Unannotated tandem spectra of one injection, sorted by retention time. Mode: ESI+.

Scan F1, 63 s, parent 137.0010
m/z | intensité
89.9792 | 0.050
97.9937 | 1.000
98.9908 | 0.095
99.9860 | 0.052
100.0052 | 0.066
106.9991 | 0.407
107.9874 | 0.051
108.8994 | 0.037
108.9949 | 0.078
109.0095 | 0.057
115.9814 | 0.043
116.0048 | 0.261
119.0082 | 0.049
119.9742 | 0.039
134.9397 | 0.043
134.9882 | 0.046
135.0484 | 0.047

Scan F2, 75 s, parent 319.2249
m/z | intensité
147.9481 | 0.046
152.9922 | 0.040
162.8710 | 0.048
162.9732 | 1.000
163.9676 | 0.046
164.9689 | 0.075
178.9496 | 0.039
179.1014 | 0.046
180.9850 | 0.150
200.9765 | 0.056
240.9866 | 0.541
241.9876 | 0.087
242.9794 | 0.043
243.1396 | 0.042
246.0313 | 0.036
258.9943 | 0.086
278.8717 | 0.043
319.2276 | 0.068

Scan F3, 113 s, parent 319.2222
m/z | intensité
122.9596 | 0.108
134.9813 | 0.082
162.7998 | 0.077
162.9736 | 1.000
163.9808 | 0.078
164.9696 | 0.090
170.9704 | 0.075
180.9828 | 0.175
204.9603 | 0.080
208.9546 | 0.072
226.0884 | 0.090
231.0926 | 0.078
240.9874 | 0.626
242.9824 | 0.080
258.9878 | 0.144
279.8596 | 0.072
299.2393 | 0.072
317.1765 | 0.072

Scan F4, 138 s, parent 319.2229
m/z | intensité
118.9843 | 0.084
147.9434 | 0.064
151.0951 | 0.064
162.9727 | 1.000
164.9723 | 0.180
180.9830 | 0.234
195.0030 | 0.069
240.8637 | 0.091
240.9876 | 0.708
242.9872 | 0.072
256.9738 | 0.077
257.9862 | 0.082
317.1978 | 0.074

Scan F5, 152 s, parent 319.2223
m/z | intensité
116.9692 | 0.081
123.0079 | 0.066
142.0476 | 0.066
162.9742 | 1.000
163.9738 | 0.066
164.9729 | 0.101
169.0289 | 0.060
180.9840 | 0.171
222.9684 | 0.075
226.8606 | 0.074
239.9774 | 0.077
240.9859 | 0.624
241.9950 | 0.065
242.2583 | 0.065
257.0657 | 0.062
259.1313 | 0.068
275.1377 | 0.066
317.2097 | 0.063

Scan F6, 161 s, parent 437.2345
m/z | intensité
133.0825 | 0.048
210.2337 | 0.062
213.1614 | 0.053
236.1086 | 0.055
259.9428 | 0.050
342.0909 | 0.049
352.4088 | 0.061
360.1439 | 0.050
361.0585 | 0.056
361.1530 | 0.049
374.1354 | 0.057
384.4108 | 0.050
386.0554 | 0.048
388.8526 | 0.061
390.1489 | 0.056
405.1468 | 0.049
417.0941 | 0.065
437.2373 | 1.000

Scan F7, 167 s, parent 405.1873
m/z | intensité
138.0343 | 0.111
172.9197 | 0.077
252.0454 | 0.077
273.1178 | 0.111
275.1632 | 0.101
289.1063 | 0.168
323.0587 | 0.077
355.0974 | 0.079
356.0875 | 0.135
359.0830 | 0.080
365.1314 | 0.109
369.1639 | 0.083
373.1600 | 0.188
385.1613 | 0.119
387.1809 | 0.196
388.1860 | 0.108
403.1738 | 0.133
405.1882 | 1.000

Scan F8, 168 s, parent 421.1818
m/z | intensité
149.0977 | 0.081
177.0897 | 0.071
193.0853 | 0.066
220.0633 | 0.087
223.0924 | 0.075
273.1045 | 0.084
289.1045 | 0.452
290.1072 | 0.190
291.1178 | 0.073
305.0954 | 0.221
306.1014 | 0.088
317.1285 | 0.080
383.0809 | 0.082
387.1787 | 0.074
389.1549 | 0.159
406.1916 | 0.067
419.1617 | 0.134
421.1830 | 1.000

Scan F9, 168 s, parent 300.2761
m/z | intensité
102.0060 | 0.079
116.9714 | 0.082
162.9723 | 0.194
163.9748 | 0.075
171.1263 | 0.080
188.0779 | 0.088
195.0303 | 0.096
199.0534 | 0.095
221.0645 | 0.087
221.9946 | 0.085
229.0821 | 0.079
235.1674 | 0.085
239.1488 | 0.079
242.0941 | 0.085
263.7357 | 0.091
275.1938 | 0.115
298.0924 | 0.093
300.2763 | 1.000

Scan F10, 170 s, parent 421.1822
m/z | intensité
193.0830 | 0.039
205.0540 | 0.034
279.0826 | 0.040
289.1060 | 0.132
290.1080 | 0.108
291.1208 | 0.099
305.1005 | 0.131
306.1022 | 0.035
329.1326 | 0.048
371.1410 | 0.057
385.1755 | 0.045
387.1743 | 0.128
389.1522 | 0.099
391.1710 | 0.047
403.1697 | 0.047
419.1652 | 0.120
419.2394 | 0.080
421.1842 | 1.000

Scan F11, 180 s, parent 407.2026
m/z | intensité
193.0824 | 0.121
235.0919 | 0.089
273.1049 | 0.085
274.1165 | 0.068
275.1247 | 0.332
276.1269 | 0.078
277.1019 | 0.073
277.1418 | 0.098
290.1136 | 0.070
357.1635 | 0.080
361.2084 | 0.065
373.1657 | 0.098
387.1726 | 0.109
388.1789 | 0.099
389.1952 | 0.070
404.1924 | 0.068
405.1883 | 0.397
407.2034 | 1.000

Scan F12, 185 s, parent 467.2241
m/z | intensité
93.0684 | 0.138
114.8563 | 0.135
139.0321 | 0.158
233.1110 | 0.137
249.0680 | 0.158
281.1377 | 0.229
332.1289 | 0.142
333.1649 | 0.185
335.1473 | 0.360
378.1338 | 0.142
383.0066 | 0.133
389.1229 | 0.142
389.1514 | 0.133
412.2825 | 0.315
430.2965 | 0.175
463.2186 | 0.135
465.2458 | 0.431
467.2249 | 1.000

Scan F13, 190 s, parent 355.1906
m/z | intensité
121.0710 | 0.073
125.0629 | 0.077
131.0879 | 0.084
161.0446 | 0.073
179.0772 | 0.076
180.0827 | 0.061
196.9002 | 0.075
248.1191 | 0.063
263.1812 | 0.073
276.1198 | 0.064
279.1982 | 0.069
288.0628 | 0.064
289.1381 | 0.063
308.1249 | 0.064
338.1659 | 0.125
339.1675 | 0.091
353.2312 | 0.589
355.1917 | 1.000

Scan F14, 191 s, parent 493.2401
m/z | intensité
247.1332 | 0.064
260.1389 | 0.070
265.1403 | 0.132
289.1339 | 0.072
301.1442 | 0.156
319.1466 | 0.065
361.1607 | 0.564
362.1672 | 0.148
380.1812 | 0.064
383.1830 | 0.091
385.1941 | 0.072
399.2159 | 0.077
415.2027 | 0.082
443.2001 | 0.063
459.2286 | 0.098
461.2090 | 0.113
491.2291 | 0.112
493.2411 | 1.000

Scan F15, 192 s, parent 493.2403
m/z | intensité
208.0687 | 0.021
225.0728 | 0.022
247.1292 | 0.029
265.1449 | 0.022
291.1212 | 0.019
301.1442 | 0.026
306.1384 | 0.022
335.1431 | 0.029
361.1632 | 0.312
362.1650 | 0.076
363.1735 | 0.028
415.1974 | 0.021
459.2333 | 0.024
460.2336 | 0.019
461.2150 | 0.071
462.2206 | 0.023
491.2268 | 0.033
493.2421 | 1.000

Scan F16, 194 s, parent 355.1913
m/z | intensité
131.0468 | 0.027
133.1008 | 0.027
147.0947 | 0.027
220.0981 | 0.024
223.1180 | 0.044
224.1222 | 0.046
228.1338 | 0.026
245.1108 | 0.027
248.1176 | 0.041
275.1542 | 0.026
276.1326 | 0.034
279.1537 | 0.041
292.1647 | 0.027
321.1193 | 0.027
338.1599 | 0.118
339.1716 | 0.058
353.2295 | 0.505
355.1924 | 1.000

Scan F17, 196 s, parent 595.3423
m/z | intensité
148.0545 | 0.110
219.1098 | 0.137
229.1182 | 0.318
264.0340 | 0.124
269.1327 | 0.114
277.1487 | 0.121
281.1357 | 0.112
295.1009 | 0.105
329.1664 | 0.213
369.1778 | 0.110
441.6778 | 0.105
460.7098 | 0.108
466.1298 | 0.110
500.2363 | 0.112
564.3239 | 0.105
576.3303 | 0.112
593.3249 | 0.572
595.3421 | 1.000

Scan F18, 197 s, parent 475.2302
m/z | intensité
145.1001 | 0.083
201.1226 | 0.048
208.0680 | 0.052
273.1418 | 0.050
279.1580 | 0.055
329.1721 | 0.048
342.1958 | 0.068
359.1503 | 0.054
361.1630 | 0.160
385.2054 | 0.053
399.2133 | 0.052
417.2089 | 0.054
443.2032 | 0.055
445.2247 | 0.081
473.2034 | 0.065
473.2372 | 0.058
473.2800 | 0.052
475.2297 | 1.000

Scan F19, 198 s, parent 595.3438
m/z | intensité
161.0622 | 0.092
173.0900 | 0.076
195.0985 | 0.063
259.1294 | 0.060
263.1634 | 0.090
339.1689 | 0.062
361.2336 | 0.059
363.1809 | 0.059
379.2074 | 0.103
463.2638 | 0.060
465.2755 | 0.085
469.2293 | 0.058
514.3264 | 0.068
541.6169 | 0.060
559.3212 | 0.076
592.2476 | 0.062
593.3262 | 0.196
595.3445 | 1.000

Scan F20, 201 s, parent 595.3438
m/z | intensité
169.0365 | 0.047
177.0528 | 0.048
223.0958 | 0.050
226.9442 | 0.054
229.1271 | 0.107
277.1411 | 0.058
293.1368 | 0.060
295.1470 | 0.061
318.1792 | 0.048
357.1652 | 0.048
361.1928 | 0.062
373.1957 | 0.067
437.6996 | 0.048
463.2692 | 0.079
561.3379 | 0.083
563.3085 | 0.055
593.3251 | 0.155
595.3422 | 1.000

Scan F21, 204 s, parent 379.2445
m/z | intensité
105.0681 | 0.081
161.1302 | 0.084
167.0875 | 0.091
180.1386 | 0.086
186.1014 | 0.096
193.1200 | 0.134
229.0755 | 0.088
233.1846 | 0.084
285.1210 | 0.089
292.7362 | 0.083
301.0835 | 0.095
310.1192 | 0.084
332.1582 | 0.083
342.1459 | 0.089
361.1944 | 0.089
364.2572 | 0.083
377.2282 | 0.160
379.2450 | 1.000

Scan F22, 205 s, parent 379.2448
m/z | intensité
142.0383 | 0.052
155.0520 | 0.057
157.0710 | 0.058
160.9662 | 0.072
175.0805 | 0.057
180.0853 | 0.052
189.1030 | 0.057
193.0841 | 0.091
239.1151 | 0.054
261.0929 | 0.056
270.0020 | 0.051
287.2154 | 0.066
327.0059 | 0.054
340.1940 | 0.064
363.1832 | 0.060
377.1866 | 0.113
377.2291 | 0.163
379.2430 | 1.000

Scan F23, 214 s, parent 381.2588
m/z | intensité
147.0825 | 0.032
152.0676 | 0.028
177.1353 | 0.031
229.1297 | 0.028
243.1886 | 0.033
247.1543 | 0.033
257.0658 | 0.029
262.0681 | 0.028
274.1317 | 0.032
282.7332 | 0.029
303.1485 | 0.056
305.1715 | 0.053
306.1364 | 0.030
334.1345 | 0.032
352.1731 | 0.034
369.1777 | 0.028
379.2430 | 0.223
381.2621 | 1.000

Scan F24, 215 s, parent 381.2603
m/z | intensité
99.0803 | 0.045
198.8541 | 0.033
205.0857 | 0.028
214.1008 | 0.027
253.0131 | 0.028
266.8127 | 0.026
277.1718 | 0.036
291.1072 | 0.027
303.1602 | 0.059
306.1397 | 0.032
345.2452 | 0.045
361.2427 | 0.028
362.2390 | 0.027
378.2296 | 0.050
379.1345 | 0.050
379.2173 | 0.062
379.2430 | 0.262
381.2599 | 1.000

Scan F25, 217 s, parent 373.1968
m/z | intensité
107.0874 | 0.287
133.1027 | 0.204
145.0990 | 0.171
158.8395 | 0.168
180.0425 | 0.201
195.0979 | 0.329
221.1282 | 0.171
269.2718 | 0.213
275.2040 | 0.189
277.2164 | 0.258
293.1470 | 0.171
297.1609 | 0.174
329.6819 | 0.272
341.1750 | 0.270
357.1922 | 0.219
371.1827 | 0.213
371.2170 | 0.323
373.1989 | 1.000

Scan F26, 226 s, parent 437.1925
m/z | intensité
145.0974 | 0.047
161.1330 | 0.040
167.0889 | 0.041
199.1139 | 0.037
211.1352 | 0.039
271.1088 | 0.037
282.9076 | 0.047
295.0945 | 0.039
303.1568 | 0.037
323.1271 | 0.037
331.1764 | 0.039
358.2110 | 0.045
361.1609 | 0.050
397.1971 | 0.047
400.0632 | 0.041
422.2347 | 0.038
435.2355 | 0.158
437.1936 | 1.000

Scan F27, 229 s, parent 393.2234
m/z | intensité
135.0414 | 0.026
181.0852 | 0.030
191.0680 | 0.060
205.0827 | 0.043
223.1294 | 0.025
233.1454 | 0.027
235.1277 | 0.086
249.1455 | 0.155
250.1533 | 0.221
263.1644 | 0.026
306.1770 | 0.044
319.1902 | 0.031
333.1994 | 0.036
347.1846 | 0.094
348.1876 | 0.040
375.2171 | 0.041
391.2076 | 0.035
393.2245 | 1.000

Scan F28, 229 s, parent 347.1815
m/z | intensité
161.1356 | 0.062
162.0160 | 0.063
181.1018 | 0.063
189.0895 | 0.082
190.1364 | 0.066
223.1234 | 0.061
225.1167 | 0.063
233.1151 | 0.070
240.1815 | 0.062
264.1346 | 0.068
286.1171 | 0.062
294.1550 | 0.072
303.1564 | 0.139
304.1169 | 0.073
304.1599 | 0.101
331.1871 | 0.116
345.1978 | 0.135
347.1841 | 1.000

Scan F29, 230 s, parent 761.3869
m/z | intensité
125.0830 | 0.066
187.1132 | 0.078
243.0338 | 0.066
266.0076 | 0.064
291.1248 | 0.067
337.1907 | 0.064
346.1711 | 0.062
395.8190 | 0.068
415.1068 | 0.070
417.0189 | 0.067
437.1930 | 1.000
437.7594 | 0.070
438.1950 | 0.274
439.2051 | 0.169
449.1005 | 0.066
453.1671 | 0.124
471.2710 | 0.066
579.0771 | 0.064

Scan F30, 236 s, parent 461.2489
m/z | intensité
108.0929 | 0.042
157.0886 | 0.042
197.1349 | 0.065
208.0702 | 0.063
233.1166 | 0.060
292.1299 | 0.062
386.2192 | 0.060
387.2185 | 0.046
393.2234 | 0.304
396.2903 | 0.044
403.2388 | 0.052
429.2225 | 0.298
430.2312 | 0.103
431.2294 | 0.057
443.2381 | 0.106
444.2465 | 0.072
459.2459 | 0.100
461.2511 | 1.000

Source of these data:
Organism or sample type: Cyanobacteria
Instrument: maXis
Preparation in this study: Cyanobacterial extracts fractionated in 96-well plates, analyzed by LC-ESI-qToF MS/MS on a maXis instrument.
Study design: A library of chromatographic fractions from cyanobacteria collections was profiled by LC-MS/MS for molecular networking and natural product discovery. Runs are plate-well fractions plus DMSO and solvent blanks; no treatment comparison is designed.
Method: LC-ESI-qToF MS/MS, maXis
Title: Cyanobacteria
Repository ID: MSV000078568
